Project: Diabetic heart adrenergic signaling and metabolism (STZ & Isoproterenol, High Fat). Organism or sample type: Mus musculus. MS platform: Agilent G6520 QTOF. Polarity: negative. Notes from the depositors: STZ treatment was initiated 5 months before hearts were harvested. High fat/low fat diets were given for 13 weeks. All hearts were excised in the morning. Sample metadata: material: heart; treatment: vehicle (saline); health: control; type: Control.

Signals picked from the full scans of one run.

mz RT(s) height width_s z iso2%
232.987 2006 9.3e2 14 - -
842.526 2006 8.2e2 41 - -
806.544 2008 1.3e3 6 - -
248.961 2009 1.2e3 15 - -
656.539 2010 1.4e3 8 - -
636.184 2010 1.0e3 118 - -
325.014 2011 1.0e3 39 - -
289.043 2012 9.5e2 34 - -
803.544 2012 9.0e2 108 - -
233.030 2013 9.8e2 45 - -
407.141 2013 8.5e2 31 - -
327.218 2014 1.1e3 14 - -
248.957 2015 9.8e2 13 - -
818.517 2016 1.4e3 12 - -
871.565 2017 1.1e3 24 - -
280.221 2017 1.1e3 17 - -
637.181 2017 9.5e2 47 - -
817.543 2019 1.1e3 10 - -
821.540 2020 8.1e2 9 - -
834.527 2021 1.1e3 42 - -
750.508 2022 1.0e3 40 - -
327.213 2023 1.0e3 9 - -
256.221 2025 8.6e2 30 - -
681.541 2026 1.1e3 34 - -
818.534 2027 1.4e3 9 - -
895.589 2028 9.7e2 70 - -
819.562 2029 9.9e2 19 - -
747.486 2030 1.6e3 60 - -
819.554 2030 8.9e2 8 - -
325.011 2030 8.0e2 11 - -
232.989 2032 1.0e3 23 - -
818.527 2034 1.4e3 18 - -
683.557 2035 8.9e2 27 - -
285.082 2036 9.8e2 12 - -
725.503 2037 1.0e3 7 - -
817.539 2041 1.3e3 8 - -
636.184 2041 1.0e3 71 - -
894.585 2042 1.6e3 87 - -
443.114 2042 1.4e3 13 - -
871.563 2042 1.3e3 40 - -
247.029 2042 1.1e3 6 - -
819.573 2044 1.1e3 19 - -
681.549 2044 8.8e2 43 - -
232.908 2046 1.1e3 7 - -
820.559 2046 1.1e3 9 - -
820.551 2048 9.8e2 19 - -
600.492 2048 8.0e2 13 - -
232.911 2051 8.8e2 18 - -
875.515 2052 1.1e3 112 - -
818.542 2053 1.3e3 15 - -
762.489 2056 1.1e3 24 - -
672.530 2056 1.0e3 18 - -
316.863 2057 8.0e2 55 - -
230.973 2058 8.1e2 27 - -
675.485 2058 8.0e2 27 - -
233.029 2061 9.3e2 9 - -
820.563 2062 9.9e2 20 - -
329.241 2062 7.9e2 18 - -
834.538 2063 8.4e2 41 - -
817.525 2064 1.5e3 19 - -
116.954 2065 8.7e2 14 - -
618.555 2067 1.2e3 52 - -
248.960 2069 1.4e3 74 - -
275.092 2069 8.3e2 29 - -
824.513 2070 7.9e2 73 - -
871.574 2079 8.7e2 17 - -
818.570 2082 9.5e2 4 - -
280.969 2082 8.7e2 47 - -
603.493 2084 8.1e2 12 - -
818.582 2085 1.2e3 8 - -
820.578 2085 1.0e3 25 - -
846.560 2086 9.7e2 10 - -
817.576 2087 1.3e3 11 - -
864.444 2094 8.0e2 8 - -
